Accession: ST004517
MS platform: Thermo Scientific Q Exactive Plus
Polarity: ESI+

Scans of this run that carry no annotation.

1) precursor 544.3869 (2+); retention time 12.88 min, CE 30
87.0441: 218
89.0597: 362
101.0597: 999
102.0628: 274
117.0909: 768
133.0857: 227
175.1329: 297
193.0491: 119
527.3679: 122
780.5278: 137

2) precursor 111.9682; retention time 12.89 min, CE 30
67.8924: 999
67.8963: 469
96.3773: 196
96.6001: 168
97.4214: 466
97.4278: 457
104.3127: 169
107.5196: 180

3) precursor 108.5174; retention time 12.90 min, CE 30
58.4138: 523
69.5853: 999
69.5886: 411
77.0642: 440
97.4271: 622

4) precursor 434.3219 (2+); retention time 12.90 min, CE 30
87.0441: 92
89.0598: 220
117.0910: 999
119.0856: 202
120.0886: 104
175.1329: 395
233.1755: 130
560.3978: 86
618.4434: 142
676.4828: 139

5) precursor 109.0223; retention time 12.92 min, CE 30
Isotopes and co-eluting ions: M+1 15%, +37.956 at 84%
53.4203: 283
65.0346: 248
69.1050: 999
71.6285: 266
97.4265: 417
103.8272: 241

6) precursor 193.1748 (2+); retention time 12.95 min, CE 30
57.0705: 310
71.0860: 118
84.0810: 999
85.0843: 55
86.0967: 93
93.0861: 42
149.0232: 74
170.1722: 866
170.6737: 189
190.6851: 66

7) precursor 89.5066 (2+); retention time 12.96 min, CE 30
72.9375: 250
77.9990: 61
87.0041: 797
96.0092: 116
98.5120: 233
108.9582: 125
113.9636: 999
115.9639: 59
131.9741: 580
154.9901: 149

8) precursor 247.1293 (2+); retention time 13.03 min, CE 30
81.0702: 725
83.0857: 371
93.0699: 310
95.0855: 450
98.9841: 321
147.1169: 301
161.1323: 296
208.8831: 391
226.8936: 999
235.6221: 371

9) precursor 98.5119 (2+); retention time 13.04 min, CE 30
55.9351: 168
56.9429: 551
57.9354: 999
72.9375: 951
81.0701: 331
87.0043: 474
90.9477: 300
113.9637: 504
116.9721: 207
131.9743: 216

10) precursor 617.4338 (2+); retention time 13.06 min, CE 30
87.0442: 219
89.0598: 375
101.0597: 999
117.0910: 775
133.0858: 310
175.1329: 285
177.1123: 139
193.0496: 138
251.0917: 168
926.6247: 149

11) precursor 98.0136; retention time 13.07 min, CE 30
55.9351: 143
56.9428: 630
57.9353: 439
61.9041: 46
70.0868: 61
72.9376: 999
81.0702: 117
87.0040: 369
90.9477: 307
96.0092: 89

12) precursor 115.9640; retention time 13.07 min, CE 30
56.7985: 840
69.2824: 999
76.3441: 827

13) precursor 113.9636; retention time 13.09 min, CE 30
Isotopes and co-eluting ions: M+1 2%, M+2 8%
57.0352: 887
57.5516: 927
63.3951: 848
65.4451: 874
67.4522: 866
70.9879: 999
100.8373: 913

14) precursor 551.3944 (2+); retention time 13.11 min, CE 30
87.0442: 222
89.0598: 302
101.0596: 121
117.0910: 999
133.0859: 209
175.1329: 339
233.1751: 117
736.5040: 134
794.5491: 218
852.5900: 183

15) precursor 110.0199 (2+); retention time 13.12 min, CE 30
54.0827: 148
68.0276: 999
95.0649: 164
97.4269: 440
126.4975: 154
128.6277: 166
150.3256: 191
197.1186: 186
211.7471: 178

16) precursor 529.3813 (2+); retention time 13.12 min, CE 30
87.0442: 227
89.0598: 249
117.0910: 999
133.0859: 193
175.1329: 378
233.1751: 136
256.2640: 134
692.4780: 132
750.5203: 205
808.5634: 179

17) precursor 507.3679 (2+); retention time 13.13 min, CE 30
87.0442: 186
89.0598: 180
117.0910: 999
133.0859: 96
175.1330: 343
233.1752: 129
648.4519: 105
706.4958: 184
764.5370: 202
822.5773: 132

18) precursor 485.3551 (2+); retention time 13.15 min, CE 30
87.0442: 226
89.0598: 192
115.0753: 108
117.0910: 999
133.0859: 158
175.1328: 324
233.1752: 139
662.4686: 129
720.5109: 164
778.5512: 129

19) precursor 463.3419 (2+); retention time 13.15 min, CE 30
87.0441: 240
89.0597: 185
115.0754: 91
117.0909: 999
133.0858: 81
175.1327: 374
233.1748: 181
618.4434: 97
676.4831: 151
734.5261: 119

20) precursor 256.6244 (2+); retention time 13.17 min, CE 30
57.0705: 999
68.1908: 480
71.0859: 411
81.0702: 146
95.0855: 171
97.4256: 260
204.1042: 156
227.1054: 153
236.1120: 210
367.1302: 286

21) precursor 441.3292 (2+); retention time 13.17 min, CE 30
67.9988: 119
87.0441: 129
89.0597: 115
115.0750: 85
117.0910: 999
133.0859: 126
175.1328: 425
233.1749: 188
632.4576: 135
690.5005: 119

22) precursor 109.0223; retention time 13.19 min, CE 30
54.5925: 697
70.0086: 742
70.2348: 999
93.4494: 707
94.8339: 756

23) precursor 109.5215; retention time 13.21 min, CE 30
52.4206: 346
61.8341: 331
65.8371: 293
68.5180: 584
68.5219: 999
81.6321: 285
97.4267: 404

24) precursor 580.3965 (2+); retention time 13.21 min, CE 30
87.0441: 94
89.0598: 256
101.0597: 999
110.0365: 48
115.0754: 56
117.0910: 183
133.0860: 139
175.1335: 60
177.1121: 50
193.0496: 70

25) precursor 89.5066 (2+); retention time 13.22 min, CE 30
72.9376: 265
77.9990: 56
87.0041: 743
96.0092: 121
98.5120: 229
108.9582: 126
113.9636: 999
115.9639: 65
131.9741: 559
154.9902: 149

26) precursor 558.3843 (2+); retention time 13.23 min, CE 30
87.0442: 60
89.0597: 165
101.0597: 999
115.0753: 47
117.0910: 160
133.0859: 123
175.1328: 63
193.0493: 41
766.5175: 60
824.5531: 42

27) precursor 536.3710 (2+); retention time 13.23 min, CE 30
89.0597: 129
101.0597: 999
102.0629: 47
117.0910: 130
133.0860: 93
175.1330: 46
473.2717: 70
491.2807: 59
722.4905: 50
780.5336: 64

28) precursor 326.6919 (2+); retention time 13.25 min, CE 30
72.9376: 87
81.0700: 82
95.0854: 143
98.9841: 135
107.0855: 103
109.1011: 151
113.9636: 999
121.1011: 87
131.9741: 504
154.9902: 799

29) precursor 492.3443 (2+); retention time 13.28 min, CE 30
87.0441: 32
89.0597: 98
101.0596: 999
102.0632: 36
117.0909: 137
133.0858: 79
175.1327: 63
634.4350: 37
692.4813: 60
750.5228: 45

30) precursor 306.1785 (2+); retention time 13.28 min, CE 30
67.8204: 546
69.0704: 171
72.9377: 214
81.0703: 156
95.0856: 151
97.4212: 152
109.1012: 187
113.9637: 999
131.9740: 618
154.9903: 619

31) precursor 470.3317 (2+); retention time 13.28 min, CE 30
89.0597: 66
101.0596: 999
102.0630: 47
117.0910: 133
133.0856: 39
151.0756: 34
175.1331: 53
203.1068: 32
648.4526: 60
706.4943: 49

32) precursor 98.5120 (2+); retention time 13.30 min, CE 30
55.9349: 131
56.9428: 439
57.9354: 999
72.9376: 905
81.0701: 294
87.0042: 236
90.9476: 333
113.9637: 369
116.9721: 186
131.9742: 187

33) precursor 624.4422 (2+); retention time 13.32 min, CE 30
87.0442: 294
89.0598: 405
101.0598: 212
115.0754: 150
117.0911: 999
133.0858: 334
175.1330: 411
233.1749: 130
882.6006: 193
940.6430: 173

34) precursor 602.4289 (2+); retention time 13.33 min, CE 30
87.0441: 299
89.0597: 296
101.0598: 155
117.0910: 999
133.0858: 235
175.1329: 394
233.1751: 155
838.5748: 181
896.6167: 202
954.6564: 155

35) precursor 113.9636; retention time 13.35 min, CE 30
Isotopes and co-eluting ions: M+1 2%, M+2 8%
59.1203: 870
61.6560: 962
90.8245: 999

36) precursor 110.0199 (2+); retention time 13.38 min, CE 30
68.2971: 999
71.3721: 201
92.5147: 188
92.6389: 256
95.8319: 227
97.4219: 467
97.4274: 303
104.8146: 212
197.1864: 265

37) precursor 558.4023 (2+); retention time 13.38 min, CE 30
87.0441: 269
89.0597: 307
115.0752: 97
117.0909: 999
133.0858: 200
175.1328: 369
233.1748: 153
750.5205: 109
808.5626: 147
866.6039: 154

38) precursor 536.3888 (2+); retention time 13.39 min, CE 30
87.0441: 237
89.0597: 217
115.0754: 104
117.0910: 999
133.0860: 132
175.1329: 398
233.1748: 130
764.5370: 183
822.5777: 165
880.6205: 112

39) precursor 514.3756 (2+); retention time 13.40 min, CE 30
87.0441: 330
89.0598: 281
101.0596: 103
117.0910: 999
133.0860: 176
175.1330: 406
233.1752: 152
720.5123: 165
778.5499: 165
836.5959: 112

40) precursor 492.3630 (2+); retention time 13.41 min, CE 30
87.0442: 282
89.0598: 239
115.0754: 99
117.0910: 999
133.0860: 125
175.1330: 371
233.1747: 180
676.4837: 129
734.5260: 146
792.5645: 86

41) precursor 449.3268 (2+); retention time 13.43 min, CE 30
71.0860: 217
73.0288: 121
85.1013: 231
87.0441: 144
89.0597: 999
133.0858: 536
177.1122: 182
362.2223: 591
362.7234: 186
370.7358: 200

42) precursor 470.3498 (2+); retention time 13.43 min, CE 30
87.0441: 355
89.0598: 310
117.0910: 999
133.0858: 183
175.1330: 386
233.1749: 169
384.2350: 103
632.4573: 87
690.4998: 165
748.5431: 92

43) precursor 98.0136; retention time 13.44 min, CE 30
55.9350: 170
56.9428: 702
57.9354: 396
70.0659: 69
72.9376: 999
81.0702: 146
87.0043: 281
90.9479: 377

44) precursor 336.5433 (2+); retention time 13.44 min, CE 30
149.0235: 129
175.9831: 262
176.0011: 238
184.9881: 132
197.9960: 670
250.0099: 243
272.0035: 999
272.5051: 295
294.0172: 276
323.5360: 370

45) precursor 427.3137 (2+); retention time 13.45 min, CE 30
71.0861: 242
73.0289: 99
85.1014: 258
87.0442: 111
89.0598: 999
133.0859: 555
177.1122: 175
340.2096: 492
340.7111: 155
348.7223: 107

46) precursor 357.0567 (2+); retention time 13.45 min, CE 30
175.9829: 184
176.0010: 168
197.9962: 529
250.0094: 183
272.0036: 999
272.5052: 286
294.0172: 256
323.5362: 459
325.0359: 217
336.5439: 140

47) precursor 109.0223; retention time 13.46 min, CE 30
65.0770: 312
68.0382: 999
68.0423: 907
89.0884: 267
105.9867: 268

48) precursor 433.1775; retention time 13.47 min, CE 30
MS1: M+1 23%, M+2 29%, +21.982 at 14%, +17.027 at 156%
91.0543: 22
119.0855: 999
120.0889: 41
433.1776: 34

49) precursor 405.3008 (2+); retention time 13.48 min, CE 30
57.0705: 273
71.0860: 334
85.1014: 276
89.0598: 999
102.0675: 109
133.0858: 516
177.1124: 197
221.1386: 105
318.1966: 640
652.4073: 107

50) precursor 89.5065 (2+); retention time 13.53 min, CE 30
72.9375: 244
77.9990: 63
87.0041: 740
96.0092: 125
98.5120: 225
108.9582: 136
113.9636: 999
115.9639: 76
131.9741: 557
154.9901: 155

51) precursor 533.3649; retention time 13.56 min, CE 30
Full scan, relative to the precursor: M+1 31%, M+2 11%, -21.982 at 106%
59.0498: 10
533.3652: 999

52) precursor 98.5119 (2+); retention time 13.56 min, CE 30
56.9429: 545
57.9354: 999
67.8373: 536
72.9376: 833
81.0701: 604
87.0041: 188
90.9477: 361
113.9638: 364
116.9719: 288
131.9743: 335

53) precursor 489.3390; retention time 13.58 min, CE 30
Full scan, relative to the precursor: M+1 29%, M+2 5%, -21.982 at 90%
489.1903: 7
489.3394: 999
489.4573: 6
489.4867: 7

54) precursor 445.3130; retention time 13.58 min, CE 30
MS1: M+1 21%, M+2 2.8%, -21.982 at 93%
445.1855: 7
445.2113: 6
445.3135: 999
445.4421: 7

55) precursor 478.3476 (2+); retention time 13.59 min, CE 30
71.0861: 323
73.0288: 264
85.1013: 329
87.0440: 215
89.0598: 999
100.1120: 566
101.0596: 292
133.0858: 464
177.1126: 226
221.1392: 217

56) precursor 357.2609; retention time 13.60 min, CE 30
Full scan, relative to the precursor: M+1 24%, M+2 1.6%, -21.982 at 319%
357.1700: 12
357.1820: 8
357.2611: 999
357.3539: 6

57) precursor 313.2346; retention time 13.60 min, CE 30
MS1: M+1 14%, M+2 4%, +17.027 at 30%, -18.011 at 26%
313.1589: 6
313.2350: 999
313.3109: 6

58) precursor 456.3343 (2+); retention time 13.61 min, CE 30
71.0861: 335
73.0289: 208
80.0548: 173
85.1014: 351
87.0442: 216
89.0598: 999
133.0859: 517
177.1122: 232
221.1387: 176
369.2306: 207

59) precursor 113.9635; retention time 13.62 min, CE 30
51.7147: 251
59.1274: 295
68.0757: 999
68.0798: 755
84.4305: 279
92.9219: 284
97.4224: 790
97.4282: 433

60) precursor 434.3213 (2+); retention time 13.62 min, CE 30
71.0860: 407
73.0288: 200
80.0547: 175
85.1013: 428
87.0441: 206
89.0597: 999
133.0858: 564
177.1120: 270
221.1384: 277
347.2171: 391

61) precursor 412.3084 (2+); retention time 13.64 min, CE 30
71.0860: 420
73.0289: 224
80.0547: 222
85.1014: 407
87.0441: 212
89.0598: 999
102.0675: 189
133.0859: 525
177.1122: 214
325.2041: 279

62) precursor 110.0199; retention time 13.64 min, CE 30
52.1214: 999
53.0371: 928
56.7860: 967
99.2896: 886

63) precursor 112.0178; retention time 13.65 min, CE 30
51.5581: 210
57.6199: 208
61.0571: 197
68.3213: 999
97.4216: 386
97.4267: 334

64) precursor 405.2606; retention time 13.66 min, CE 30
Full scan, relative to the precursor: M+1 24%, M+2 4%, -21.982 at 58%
86.0966: 7
89.0597: 7
127.0366: 6
293.1359: 13
405.2609: 999

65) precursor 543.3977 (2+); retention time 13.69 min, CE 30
85.1014: 202
87.0442: 199
89.0598: 598
117.0910: 999
133.0859: 394
175.1330: 360
233.1749: 144
526.4040: 197
778.5522: 138
836.5966: 145

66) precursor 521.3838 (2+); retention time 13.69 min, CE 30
87.0441: 179
89.0597: 214
115.0753: 125
117.0909: 999
133.0857: 107
175.1329: 430
233.1749: 173
734.5275: 137
792.5671: 164
850.6096: 103

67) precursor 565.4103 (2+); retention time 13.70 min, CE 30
87.0441: 219
89.0598: 413
99.0804: 118
101.0597: 442
115.0754: 205
117.0910: 999
133.0859: 248
175.1329: 401
233.1747: 184
822.5782: 139

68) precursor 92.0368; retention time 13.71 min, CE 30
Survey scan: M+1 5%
52.0189: 425
59.9308: 257
67.9383: 603
89.0020: 999

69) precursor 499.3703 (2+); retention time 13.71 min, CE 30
71.0860: 255
85.1013: 345
87.0441: 266
89.0597: 790
117.0909: 999
133.0858: 347
175.1328: 431
233.1747: 188
482.3779: 377
748.5422: 143

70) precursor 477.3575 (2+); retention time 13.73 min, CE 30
87.0441: 218
89.0597: 169
99.0805: 77
115.0753: 140
117.0910: 999
175.1329: 493
233.1749: 226
291.2169: 94
646.4700: 84
704.5167: 102

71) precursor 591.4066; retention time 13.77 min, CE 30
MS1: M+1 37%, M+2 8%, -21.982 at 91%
59.0497: 9
591.4072: 999

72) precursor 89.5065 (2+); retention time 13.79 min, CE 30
72.9375: 265
77.9990: 57
87.0041: 749
96.0092: 122
98.5119: 187
108.9582: 131
113.9636: 999
115.9638: 79
131.9741: 571
154.9901: 156

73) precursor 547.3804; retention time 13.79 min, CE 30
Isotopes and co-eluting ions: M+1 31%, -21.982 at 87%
60.9319: 6
547.3808: 999

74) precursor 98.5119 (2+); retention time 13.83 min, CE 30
56.9429: 511
57.9354: 999
68.3827: 368
72.9376: 788
81.0702: 408
90.9477: 319
108.9584: 128
113.9638: 242
116.9723: 194
131.9737: 122

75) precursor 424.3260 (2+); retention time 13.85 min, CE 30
59.0497: 379
71.0860: 937
85.1013: 999
87.0441: 265
103.0389: 539
141.1637: 301
163.0964: 420
209.1019: 529
267.1437: 492
407.3000: 419

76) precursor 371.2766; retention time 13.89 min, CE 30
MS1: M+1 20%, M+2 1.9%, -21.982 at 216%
371.1791: 7
371.1990: 5
371.2768: 999
371.3746: 7

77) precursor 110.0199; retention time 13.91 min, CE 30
61.3013: 999
68.3354: 826
91.8663: 982
93.9598: 834

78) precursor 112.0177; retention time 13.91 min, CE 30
55.0001: 211
64.8668: 214
68.4670: 999
87.2311: 240
87.5468: 230
97.4221: 459

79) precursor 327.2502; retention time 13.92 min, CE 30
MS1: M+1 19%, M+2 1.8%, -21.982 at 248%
98.9841: 16
327.2504: 999

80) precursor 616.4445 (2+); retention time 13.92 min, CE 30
87.0441: 166
89.0598: 319
101.0597: 204
115.0753: 192
117.0910: 999
133.0859: 272
175.1329: 401
233.1748: 197
866.6054: 149
924.6480: 180

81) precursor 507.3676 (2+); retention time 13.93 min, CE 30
71.0860: 629
73.0288: 183
85.1013: 826
87.0441: 434
89.0597: 999
102.0675: 155
133.0858: 643
177.1120: 284
798.5043: 433
799.5101: 173

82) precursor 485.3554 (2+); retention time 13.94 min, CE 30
71.0860: 588
73.0289: 195
80.0548: 169
85.1014: 691
87.0442: 279
89.0598: 999
102.0676: 172
133.0859: 614
177.1122: 224
754.4793: 295

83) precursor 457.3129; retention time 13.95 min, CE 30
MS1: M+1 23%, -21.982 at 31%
50.9243: 6
193.0499: 8
194.0535: 5
227.2007: 7
457.3134: 999

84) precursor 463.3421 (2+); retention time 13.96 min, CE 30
71.0860: 663
73.0289: 227
85.1013: 692
87.0441: 256
89.0598: 999
102.0675: 174
133.0858: 600
177.1121: 220
376.2380: 202
710.4531: 268

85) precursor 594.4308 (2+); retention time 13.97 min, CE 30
87.0442: 256
89.0598: 353
101.0598: 165
115.0754: 229
117.0910: 999
133.0859: 232
175.1329: 476
233.1753: 183
822.5828: 130
880.6142: 139

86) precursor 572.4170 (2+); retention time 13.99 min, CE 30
87.0442: 206
89.0597: 315
101.0597: 177
115.0753: 218
117.0910: 999
133.0859: 308
175.1329: 466
233.1747: 185
778.5535: 144
836.5941: 186

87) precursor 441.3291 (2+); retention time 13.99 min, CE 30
71.0860: 679
73.0289: 216
80.0547: 176
85.1014: 689
87.0442: 240
89.0598: 999
133.0859: 569
177.1122: 228
354.2250: 227
666.4271: 216

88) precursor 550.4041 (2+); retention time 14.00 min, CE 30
87.0441: 102
89.0598: 229
115.0753: 151
117.0910: 999
133.0859: 98
175.1329: 416
233.1750: 205
734.5229: 101
792.5679: 191
850.6080: 155

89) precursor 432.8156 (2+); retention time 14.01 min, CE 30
71.0860: 634
73.0289: 180
85.1014: 694
87.0442: 376
89.0598: 999
115.0753: 592
117.0910: 267
133.0858: 604
177.1120: 310
228.1463: 155

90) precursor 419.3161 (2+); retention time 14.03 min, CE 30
59.0498: 210
71.0860: 651
73.0289: 224
80.0548: 178
85.1014: 636
87.0442: 202
89.0598: 999
133.0859: 543
177.1122: 200
332.2118: 233

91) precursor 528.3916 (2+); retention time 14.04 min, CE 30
87.0442: 172
89.0598: 288
101.0597: 146
115.0754: 199
117.0910: 999
133.0859: 206
175.1330: 498
233.1749: 254
748.5391: 125
806.5822: 139

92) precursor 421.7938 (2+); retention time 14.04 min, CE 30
59.0499: 191
71.0860: 879
85.1014: 854
89.0598: 403
133.0861: 220
141.1637: 163
627.3563: 999
628.3611: 267
685.3986: 412
686.4010: 132

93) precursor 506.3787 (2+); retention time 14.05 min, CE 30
87.0442: 140
89.0597: 211
99.0806: 78
115.0753: 156
117.0910: 999
175.1329: 439
233.1749: 241
291.2170: 90
704.5153: 113
762.5635: 99

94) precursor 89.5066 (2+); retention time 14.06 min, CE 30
72.9376: 254
87.0041: 763
96.0093: 139
98.5120: 242
108.9584: 133
110.0201: 58
113.9637: 999
115.9640: 97
131.9742: 638
154.9903: 178

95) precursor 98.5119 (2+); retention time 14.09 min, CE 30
56.9428: 509
57.9354: 870
68.2826: 182
68.2866: 343
72.9376: 999
81.0702: 207
87.0042: 137
90.9477: 307
113.9635: 181
116.9717: 224

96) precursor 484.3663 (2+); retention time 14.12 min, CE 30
71.0860: 132
85.1013: 163
87.0441: 175
89.0597: 267
115.0753: 161
117.0909: 999
133.0858: 154
175.1328: 476
233.1749: 261
467.3463: 124

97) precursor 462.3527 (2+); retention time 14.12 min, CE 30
85.1013: 116
87.0441: 165
89.0598: 178
115.0754: 151
117.0910: 999
175.1328: 536
204.1533: 104
233.1747: 305
291.2170: 113
445.3263: 128

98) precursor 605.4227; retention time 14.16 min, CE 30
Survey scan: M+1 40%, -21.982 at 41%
59.0497: 14
605.4227: 999

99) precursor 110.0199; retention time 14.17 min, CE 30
54.0956: 849
54.5175: 999
59.9446: 842
81.1563: 769
97.4231: 823

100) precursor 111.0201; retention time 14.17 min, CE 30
54.5220: 192
59.5461: 182
71.5124: 203
97.4196: 386
97.4262: 999

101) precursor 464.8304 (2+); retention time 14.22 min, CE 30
81.0313: 546
117.0909: 999
175.1330: 411
186.1237: 660
215.1451: 265
233.1747: 229
389.2504: 233
621.4186: 477
679.4587: 579
737.5001: 442

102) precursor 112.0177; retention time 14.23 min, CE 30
50.6736: 960
64.1239: 881
93.1983: 917
98.4222: 999

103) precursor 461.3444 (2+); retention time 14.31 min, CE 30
87.0442: 204
97.0648: 161
99.0803: 96
108.0857: 94
115.0754: 999
117.0910: 469
157.1223: 90
175.1329: 269
204.1539: 66
233.1749: 210

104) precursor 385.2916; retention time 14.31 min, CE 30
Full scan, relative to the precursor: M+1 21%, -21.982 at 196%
67.9151: 6
385.2920: 999

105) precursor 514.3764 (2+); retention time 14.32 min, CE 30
85.1013: 572
87.0440: 100
89.0597: 381
99.1168: 79
133.0858: 248
141.1636: 141
193.0494: 999
357.1550: 125
497.3954: 94
754.4791: 98

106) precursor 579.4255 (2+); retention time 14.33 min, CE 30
87.0441: 172
89.0598: 268
101.0597: 206
115.0754: 270
117.0910: 999
133.0859: 127
175.1329: 466
233.1749: 276
792.5698: 141
850.6077: 185

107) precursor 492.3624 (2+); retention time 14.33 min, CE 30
71.0860: 782
85.1014: 917
87.0442: 299
89.0598: 999
117.0910: 187
133.0859: 587
141.1638: 162
177.1122: 190
710.4528: 346
768.4959: 187

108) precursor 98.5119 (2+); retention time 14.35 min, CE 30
55.9351: 192
56.9429: 239
57.9355: 999
67.8832: 809
72.9377: 793
81.0701: 299
90.9478: 220
97.0085: 142
116.9715: 149
172.8632: 160

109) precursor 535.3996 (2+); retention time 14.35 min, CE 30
87.0442: 109
89.0599: 113
99.0805: 90
101.0598: 118
115.0753: 175
117.0910: 999
175.1329: 508
233.1747: 232
291.2162: 132
820.6017: 120

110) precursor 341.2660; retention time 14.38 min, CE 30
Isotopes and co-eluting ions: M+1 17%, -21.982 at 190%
68.0453: 14
341.2664: 999

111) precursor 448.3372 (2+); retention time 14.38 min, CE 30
71.0860: 835
85.1013: 921
87.0441: 245
89.0597: 999
117.0909: 175
133.0858: 536
177.1119: 185
605.3735: 160
622.4011: 336
680.4421: 173

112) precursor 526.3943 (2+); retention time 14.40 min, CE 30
73.0288: 473
85.1013: 618
89.0597: 438
117.0910: 99
133.0858: 255
141.1636: 115
177.1119: 100
283.1750: 184
311.1703: 104
526.3975: 999

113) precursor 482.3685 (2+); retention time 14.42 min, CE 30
71.0860: 834
73.0289: 682
85.1014: 940
89.0598: 470
133.0859: 385
141.1637: 202
239.1490: 326
297.1909: 152
437.3473: 159
482.3684: 999

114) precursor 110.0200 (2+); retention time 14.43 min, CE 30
51.5610: 180
68.0981: 999
70.9751: 182
97.4212: 366
97.4277: 400
99.1564: 177
124.6157: 176
142.5027: 204

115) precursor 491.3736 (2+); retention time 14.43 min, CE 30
87.0441: 164
99.0803: 115
101.0597: 80
108.0858: 90
115.0753: 164
117.0910: 999
175.1328: 500
204.1539: 95
233.1748: 308
291.2169: 131

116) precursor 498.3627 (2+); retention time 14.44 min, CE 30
71.0860: 79
85.1013: 106
87.0442: 67
89.0597: 164
101.0597: 999
115.0753: 84
117.0909: 140
133.0856: 76
175.1328: 71
481.3722: 101

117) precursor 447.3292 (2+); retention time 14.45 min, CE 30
71.0860: 489
85.1013: 568
87.0441: 295
89.0597: 451
101.0597: 999
117.0910: 133
133.0858: 225
141.1639: 75
620.3862: 240
678.4254: 108

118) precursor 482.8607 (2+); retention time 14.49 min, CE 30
71.0861: 620
85.1014: 718
87.0442: 393
89.0598: 510
115.0753: 215
117.0910: 999
133.0859: 329
175.1329: 558
233.1750: 294
465.3809: 425
